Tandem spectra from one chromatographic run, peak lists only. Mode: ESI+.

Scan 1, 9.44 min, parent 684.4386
151.1441, 13
155.0757, 13
162.0482, 16
164.9221, 10
178.8995, 10
184.1582, 9
185.0362, 12
215.9838, 11
216.0908, 12
221.9949, 11
224.9524, 24
235.0842, 13
254.9461, 10
267.9172, 12
267.9465, 10
277.1868, 10
280.0078, 10
286.8700, 11
297.8678, 11
299.2042, 13
300.9574, 10
313.0106, 10
342.8484, 9
360.0647, 17
372.2278, 11
434.2320, 11
449.0864, 13
498.2062, 11
539.1385, 10
567.6686, 12
622.0248, 64
623.0312, 36
631.2244, 10
664.4901, 11
681.3322, 12
684.4337, 100

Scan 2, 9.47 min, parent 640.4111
110.0260, 10
111.0441, 9
139.0468, 10
142.0807, 8
149.1002, 14
164.9236, 7
169.1302, 7
201.1264, 8
207.0488, 7
230.1111, 10
239.9626, 8
246.8866, 8
259.0900, 8
271.1466, 7
273.9424, 9
276.0063, 8
287.1901, 8
299.0564, 9
312.8664, 9
316.9205, 8
323.2202, 7
328.2056, 14
336.8956, 7
339.1402, 7
339.1658, 9
365.1003, 9
394.2766, 12
406.9998, 8
409.0159, 9
439.3850, 8
459.1240, 8
460.0405, 8
559.1642, 7
580.1772, 8
635.6633, 9
640.4067, 100

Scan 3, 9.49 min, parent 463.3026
111.0439, 7
111.0692, 3
120.0841, 3
124.0359, 2
126.0651, 4
129.0527, 2
135.0826, 2
149.0332, 3
156.0758, 2
157.0804, 3
162.0989, 3
172.0857, 3
186.0826, 3
187.0806, 3
188.0725, 3
190.9602, 3
191.0702, 3
198.1010, 3
199.0941, 12
215.0859, 3
216.1125, 3
219.1013, 3
247.0398, 3
257.0586, 3
296.0623, 3
324.0824, 3
337.3009, 4
340.1920, 3
364.8990, 4
371.8329, 3
377.1914, 4
378.2047, 4
381.0916, 3
405.2168, 3
456.1467, 4
463.3023, 100

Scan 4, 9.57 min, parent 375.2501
107.0802, 3
140.0028, 4
155.0604, 3
159.0503, 3
163.9828, 3
173.0208, 3
182.0087, 3
185.0951, 6
187.0269, 4
188.9734, 3
191.0647, 3
193.0128, 3
194.0888, 4
203.0174, 3
211.0939, 3
235.0965, 3
249.1020, 5
250.1120, 3
254.8383, 3
289.1309, 3
291.1970, 4
291.9949, 3
295.1666, 3
299.1081, 3
304.1741, 3
313.2125, 3
358.1508, 3
368.3560, 3
375.2489, 100

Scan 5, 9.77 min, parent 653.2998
83.0496, 8
119.0828, 10
123.0856, 6
138.0965, 6
143.0946, 6
162.0837, 8
165.0895, 34
166.0927, 13
201.0701, 10
208.9386, 5
210.0523, 6
220.0795, 5
223.0272, 5
227.0449, 6
283.1115, 5
331.9471, 5
365.1024, 7
371.3002, 6
410.1991, 6
423.0437, 5
429.0932, 5
465.1553, 7
500.1982, 8
523.1657, 7
525.1614, 7
541.1718, 41
542.1855, 15
551.2321, 10
579.2318, 23
580.2274, 7
580.3403, 7
596.2224, 9
597.2405, 43
598.2368, 14
599.2416, 8
653.2985, 100

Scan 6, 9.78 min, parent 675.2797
120.0754, 14
126.0593, 12
135.0733, 10
175.0721, 10
203.0480, 12
220.9446, 12
310.2029, 10
341.1976, 10
344.0573, 11
354.1920, 10
356.9402, 11
367.1624, 14
375.2839, 11
377.8691, 10
378.9559, 12
391.1600, 10
391.1915, 10
392.8094, 10
400.9574, 13
400.9932, 11
406.6550, 9
461.7908, 10
486.7606, 9
516.0446, 10
525.7375, 12
557.1584, 10
570.2395, 9
604.2340, 13
618.2097, 23
619.2166, 19
619.4111, 10
623.7189, 12
636.2251, 10
637.8008, 12
655.3029, 10
675.2820, 100

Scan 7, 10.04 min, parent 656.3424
90.0518, 12
98.9842, 23
109.0257, 16
119.0882, 18
123.0780, 12
127.0447, 19
133.0887, 17
139.0703, 11
141.1272, 12
144.0649, 28
145.0481, 9
147.1196, 10
162.0751, 70
174.2075, 9
191.1581, 11
261.0341, 89
262.2507, 20
278.3168, 14
298.2727, 18
312.0124, 11
323.9749, 9
344.2268, 10
355.2516, 11
404.2326, 10
496.9998, 10
516.4691, 10
523.2329, 11
527.0695, 11
534.4916, 12
552.4998, 100
553.5037, 33
554.4949, 19
579.2202, 18
598.1397, 10
635.2808, 21
636.2888, 11

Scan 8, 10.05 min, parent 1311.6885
97.0296, 5
127.0367, 5
147.0773, 7
162.0744, 15
261.0345, 17
262.0422, 5
280.2567, 6
288.1152, 4
298.2953, 6
306.1225, 6
311.9808, 5
324.1249, 6
325.1427, 6
437.0685, 6
534.4917, 5
552.4977, 100
553.5038, 38
553.6042, 4
554.4992, 10
556.4576, 4
598.1312, 19
599.1385, 9
600.1358, 6
622.5721, 4
646.0372, 4
728.1937, 4
760.1013, 4
760.1964, 6
761.1704, 6
970.5430, 4
1115.1000, 5
1149.6315, 19
1150.6476, 11
1151.6176, 4
1293.9717, 4
1311.6870, 9

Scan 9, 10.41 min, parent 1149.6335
109.0334, 3
109.1061, 5
112.1279, 5
119.0817, 5
127.0413, 3
162.0769, 17
163.0760, 7
163.0979, 4
165.1331, 4
189.1101, 4
217.2012, 3
225.0272, 3
245.2323, 4
261.0357, 19
262.0437, 3
272.2653, 4
280.2630, 3
298.2728, 11
299.2761, 3
437.0746, 3
465.2755, 3
518.1833, 3
534.4828, 6
535.4825, 4
552.4976, 100
553.5027, 39
554.5058, 10
556.6894, 3
598.1354, 12
599.1362, 3
674.4836, 3
794.5090, 3
814.3418, 3
836.2415, 3
989.6124, 3
1149.6344, 15

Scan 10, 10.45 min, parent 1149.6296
162.0771, 14
163.0797, 3
261.0389, 17
262.0403, 2
262.2508, 3
280.2635, 3
298.2738, 5
299.2809, 2
437.0670, 2
534.4865, 4
552.4982, 100
553.5009, 42
554.5021, 9
570.5125, 2
598.1370, 14
599.1420, 5
600.1378, 3
1149.6298, 16

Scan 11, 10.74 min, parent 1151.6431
111.1216, 8
147.1183, 6
162.0751, 22
163.0612, 4
261.0353, 21
282.2770, 5
298.2763, 5
300.2896, 9
314.2692, 4
320.1995, 4
322.3914, 6
324.1323, 5
338.0169, 5
459.0458, 6
461.8333, 5
536.5109, 5
552.5062, 5
553.5315, 8
554.5138, 100
554.6622, 5
555.5173, 60
556.5217, 10
557.5250, 6
558.4892, 5
598.1348, 18
598.8304, 4
599.1491, 6
636.6110, 9
648.2548, 4
689.6459, 5
691.1923, 4
712.8918, 6
981.5809, 5
1039.1332, 4
1117.0327, 4
1151.6383, 18

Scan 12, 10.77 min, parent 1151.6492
126.0593, 7
144.0714, 6
162.0769, 26
163.0607, 10
177.0719, 5
186.0790, 6
211.1199, 7
232.1667, 5
261.0361, 18
271.0704, 5
283.0203, 5
298.2867, 5
300.2839, 5
411.0532, 6
519.1657, 5
553.5342, 5
554.5114, 100
555.0530, 6
555.5197, 19
556.5211, 5
557.0645, 6
557.5088, 5
572.5233, 5
598.1449, 14
599.1456, 7
602.1487, 5
620.1398, 9
664.6282, 7
669.4836, 5
683.6387, 5
697.2382, 5
764.6636, 6
766.1929, 5
804.9723, 6
833.7245, 5
1151.6525, 15

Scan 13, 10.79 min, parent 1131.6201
91.0584, 3
96.0800, 3
98.9810, 3
144.0594, 3
161.1291, 2
162.0761, 26
163.0792, 5
245.2242, 2
261.0361, 31
262.0446, 7
262.2536, 36
263.2567, 4
272.2565, 5
290.2645, 3
292.2661, 3
296.2567, 6
338.1111, 3
350.2983, 4
422.1156, 2
437.0656, 4
486.4478, 3
516.4769, 45
517.4780, 20
518.4819, 7
534.4871, 100
535.4901, 35
536.4940, 4
598.1372, 24
599.1382, 11
600.1501, 3
776.5061, 8
777.5157, 4
952.5343, 8
953.5499, 5
970.5732, 3
1131.6190, 31

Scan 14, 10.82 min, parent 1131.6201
114.0574, 3
119.0883, 2
124.0735, 2
161.1317, 2
162.0769, 37
163.0813, 5
245.2281, 6
246.2328, 4
261.0358, 29
262.0388, 8
262.2516, 30
263.2541, 10
272.2604, 4
292.2624, 3
296.2570, 4
338.1073, 3
350.3013, 6
437.0661, 4
516.4760, 45
517.4788, 20
518.4838, 3
521.7465, 2
529.9811, 2
534.4866, 100
535.4896, 38
536.4932, 7
598.1365, 31
599.1454, 5
776.5068, 8
777.5092, 2
952.5382, 11
953.5522, 6
971.5501, 2
1113.6176, 2
1114.6156, 3
1131.6219, 24

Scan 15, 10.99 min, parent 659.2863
106.0026, 8
138.0549, 9
162.0457, 6
175.1167, 7
181.0682, 10
200.9798, 8
203.1334, 6
204.0924, 10
218.9775, 6
221.0479, 6
247.1959, 6
255.8389, 6
272.8409, 8
280.2506, 6
282.3048, 9
358.0677, 6
365.1101, 10
391.1661, 9
404.9444, 6
499.2229, 9
571.3364, 6
582.2488, 4
583.2465, 4
584.1492, 6
584.2646, 6
593.8776, 5
599.8087, 9
617.4032, 6
638.3106, 8
639.3433, 5
659.2882, 100

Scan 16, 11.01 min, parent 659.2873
138.0498, 1
147.1159, 1
163.0242, 1
179.0485, 1
189.1866, 1
229.0717, 1
244.2444, 1
297.1134, 1
315.1425, 1
325.8135, 1
337.0272, 1
338.0225, 1
391.1657, 2
394.0965, 2
395.0934, 1
397.0333, 1
471.1393, 1
500.7614, 1
525.1729, 2
526.1810, 1
527.1840, 1
580.9486, 1
581.2498, 2
582.2467, 3
583.2527, 6
584.2475, 1
584.8610, 1
587.1425, 1
634.6561, 1
637.3066, 2
638.3067, 1
639.3145, 9
640.3167, 2
642.3058, 1
657.6980, 1
659.2863, 100

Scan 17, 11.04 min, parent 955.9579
83.0478, 2
295.1097, 3
317.0798, 2
319.1828, 3
319.2219, 3
337.0289, 4
393.0816, 4
394.0883, 3
411.0909, 3
426.7733, 2
469.1170, 3
470.1375, 2
494.9452, 3
525.1819, 13
525.3271, 2
526.1823, 4
527.1801, 2
581.2419, 63
582.2450, 22
583.2420, 7
600.2765, 3
621.1144, 2
636.3102, 2
637.3053, 100
637.4743, 4
638.3123, 27
639.3237, 11
640.3065, 2
641.4263, 2
659.3223, 2
763.4401, 2
938.2150, 3
951.5952, 2

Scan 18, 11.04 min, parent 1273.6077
107.9709, 5
147.1183, 4
337.0234, 7
345.1423, 4
366.1001, 4
393.0852, 5
524.1156, 4
525.1756, 15
526.1728, 4
580.5652, 6
581.2413, 23
582.2555, 17
584.2498, 4
585.4863, 6
591.8590, 5
615.8137, 4
621.3073, 5
622.3142, 4
636.6384, 5
637.3027, 100
638.3078, 35
639.2527, 5
639.3264, 5
654.0622, 4
659.2885, 9
660.2922, 4
675.2562, 6
684.2523, 4
839.8616, 7
875.9266, 4
921.0826, 5
1000.3021, 4
1018.0323, 5
1091.3513, 4
1169.2516, 4
1273.6069, 4

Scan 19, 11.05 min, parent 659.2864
129.1024, 1
138.0604, 2
141.0800, 2
163.0826, 2
195.9296, 1
267.0490, 1
270.1741, 2
297.9709, 1
322.8700, 1
337.0222, 2
338.0352, 3
339.0286, 2
370.8405, 2
391.1635, 2
393.0786, 3
394.0938, 1
395.0903, 1
395.1259, 1
413.0632, 2
447.2765, 1
471.1523, 2
525.1860, 1
526.1691, 2
527.1876, 2
528.1900, 1
529.1943, 2
581.2424, 5
582.2408, 3
583.2523, 5
584.2432, 1
637.3065, 2
638.3178, 3
639.3130, 4
640.3074, 2
659.2869, 100

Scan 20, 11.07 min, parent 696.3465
93.0693, 13
112.1152, 7
144.0642, 7
239.0487, 10
240.0520, 7
311.2998, 7
328.0280, 7
337.0258, 21
337.0547, 10
355.0268, 7
391.1127, 8
393.0850, 16
403.9289, 10
405.9254, 7
525.1725, 18
526.1868, 9
528.7644, 7
529.9263, 9
581.2410, 47
582.2462, 20
583.2603, 7
617.5912, 7
622.3043, 8
637.3058, 31
638.3060, 17
639.3181, 10
657.4940, 11
659.2041, 9
659.2831, 100
659.3814, 8
659.4566, 10
660.2947, 11
663.8312, 7
671.4709, 7
677.3132, 9
693.4602, 7

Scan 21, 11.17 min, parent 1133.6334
98.9822, 11
144.0642, 14
149.1341, 8
162.0743, 48
175.0562, 7
204.0819, 7
225.2657, 11
247.2441, 8
261.0377, 26
264.2672, 29
265.2715, 7
266.2933, 8
279.0935, 7
295.2792, 7
433.9089, 9
470.2333, 7
518.4904, 42
519.5055, 26
522.4144, 7
536.5036, 100
537.5118, 26
538.5269, 8
568.9769, 10
597.2549, 7
598.1367, 29
599.1783, 10
600.1302, 9
620.1187, 8
696.9650, 12
778.5244, 16
779.5338, 12
913.2903, 13
954.5321, 12
955.5789, 10
972.6025, 8
1133.6370, 36

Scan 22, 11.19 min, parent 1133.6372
126.0570, 7
135.1149, 13
162.0769, 30
162.1032, 11
163.0800, 9
261.0328, 16
262.0685, 9
264.2660, 19
265.2676, 8
272.2617, 10
415.0010, 8
438.0688, 9
500.4899, 7
516.4598, 10
518.4958, 48
521.4968, 9
534.2420, 8
536.5012, 100
536.5905, 9
537.5090, 41
538.5133, 16
546.8389, 8
596.5748, 7
598.1410, 18
599.1481, 9
604.7029, 8
646.5981, 8
650.6138, 10
712.5149, 7
718.9034, 7
778.5219, 8
806.9913, 10
912.2390, 8
954.5659, 13
955.5482, 8
1133.6522, 29

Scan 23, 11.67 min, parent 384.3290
101.0463, 12
105.0732, 16
109.0604, 9
116.9777, 11
131.0231, 9
132.0503, 11
133.0978, 15
145.0540, 15
146.0471, 10
164.9466, 13
184.8929, 8
207.1432, 13
213.0861, 9
223.0301, 11
226.8651, 8
227.8875, 8
229.0265, 12
290.0782, 10
294.2005, 11
297.1511, 8
311.1279, 8
355.9528, 10
360.0836, 10
364.3119, 9
382.3371, 10
384.3286, 100

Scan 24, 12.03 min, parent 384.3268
97.0628, 9
98.9525, 7
104.0038, 7
109.1019, 7
117.9905, 8
132.0482, 6
146.0398, 9
149.1292, 7
154.0794, 8
160.0925, 6
167.1140, 10
191.1717, 8
197.1030, 7
199.0058, 7
201.1545, 7
207.0887, 8
234.0700, 7
245.1307, 7
258.1434, 8
266.1042, 10
268.1027, 7
269.1487, 7
285.0207, 8
305.2058, 5
327.1390, 9
382.2411, 6
384.3270, 100

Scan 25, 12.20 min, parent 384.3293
119.0469, 7
120.0840, 8
122.0618, 11
132.0422, 9
136.0688, 8
137.1517, 12
141.0256, 14
142.9970, 8
145.0539, 8
152.0867, 7
167.1063, 7
177.0317, 9
182.1158, 9
184.9063, 8
187.0158, 10
188.8667, 12
197.8714, 10
210.8743, 9
226.1289, 10
258.1179, 7
277.0941, 8
285.8907, 10
298.9944, 7
300.1404, 8
303.9242, 7
344.3379, 7
382.3260, 15
384.3280, 100

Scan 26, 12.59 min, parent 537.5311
118.0727, 10
131.0186, 10
174.0213, 7
178.1053, 8
184.8902, 7
187.9989, 7
203.0509, 6
203.1449, 5
234.9167, 9
237.0425, 6
238.0017, 5
254.2564, 6
274.9471, 5
281.1103, 5
281.2962, 25
282.2801, 100
283.2821, 30
284.2851, 17
285.2056, 5
285.8069, 6
290.0885, 6
299.3038, 41
302.0002, 7
310.3080, 10
324.8130, 6
327.2112, 8
337.8051, 7
350.8582, 6
365.0952, 8
376.7761, 6
381.3363, 7
404.0290, 6
426.7981, 9
519.5465, 5
523.4133, 6
535.3261, 18

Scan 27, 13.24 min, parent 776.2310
128.8811, 12
147.0633, 12
150.0471, 11
170.0805, 10
207.0323, 13
215.9721, 13
223.0657, 78
224.0655, 9
225.0519, 10
226.0423, 12
227.0342, 16
267.0023, 29
281.0529, 39
285.0107, 15
286.0085, 16
297.0795, 22
299.0622, 44
300.0626, 20
341.0158, 49
342.0117, 11
343.0225, 19
355.0723, 100
356.0696, 55
357.0717, 36
359.0261, 52
361.0268, 21
371.1005, 23
372.0997, 35
373.0832, 22
415.0389, 10
416.0305, 10
429.0865, 36
430.0883, 21
431.0834, 10
445.1294, 19
503.1103, 13

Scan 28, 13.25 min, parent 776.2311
147.0675, 8
151.0440, 10
207.0391, 7
222.0809, 11
223.0614, 32
224.0655, 12
225.0553, 20
226.0502, 7
267.0007, 8
281.0521, 16
282.0576, 16
285.0123, 36
286.0159, 9
287.0103, 9
297.0863, 10
299.0637, 37
300.0635, 11
301.0582, 8
341.0186, 17
342.0186, 8
343.0043, 8
355.0699, 100
356.0688, 35
357.0689, 23
359.0294, 31
361.0204, 11
365.0983, 7
371.1022, 29
373.0960, 10
374.0984, 8
415.0300, 16
429.0886, 19
430.0890, 7
431.0799, 17
475.0143, 7
480.9610, 8

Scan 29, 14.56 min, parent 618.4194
85.1027, 33
125.9993, 25
135.0772, 22
146.0426, 30
163.9830, 24
190.8974, 29
196.0776, 21
203.0486, 21
205.1025, 24
207.9801, 22
212.9138, 32
246.9371, 22
254.3121, 35
267.9308, 35
268.9896, 29
290.0179, 26
292.9236, 23
302.2288, 26
325.8536, 29
330.9413, 23
351.9506, 31
353.0222, 23
365.1124, 56
391.9869, 37
393.9745, 24
413.9859, 44
455.9790, 60
456.0413, 44
457.9897, 38
476.0072, 83
477.9845, 55
540.0041, 100
557.0796, 31
558.0101, 31
558.0538, 36
560.0448, 26

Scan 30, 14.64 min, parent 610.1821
125.9414, 11
147.0621, 12
149.0448, 22
179.0251, 9
192.0366, 9
203.0530, 12
207.0322, 13
221.0852, 47
239.0976, 16
240.1143, 21
265.0196, 9
267.0055, 19
281.0536, 25
285.0108, 12
286.0175, 18
299.0590, 39
300.0640, 11
303.0177, 10
326.9675, 14
341.0259, 11
344.9697, 12
355.0696, 100
356.0710, 35
357.0650, 11
365.1097, 26
374.0896, 10
400.9921, 11
401.9953, 18
403.0011, 11
415.0422, 16
416.0359, 13
418.9941, 15
489.0493, 15
490.0752, 9
491.0617, 12
558.0051, 10

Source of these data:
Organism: Solanum tuberosum
Mass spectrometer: maXis Impact
Method: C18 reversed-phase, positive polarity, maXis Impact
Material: potato tuber
Flesh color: Red
Treatment: Steamed
Strain: Mountain Rose
Project: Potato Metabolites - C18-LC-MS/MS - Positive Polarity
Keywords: Potato metabolites
Accession: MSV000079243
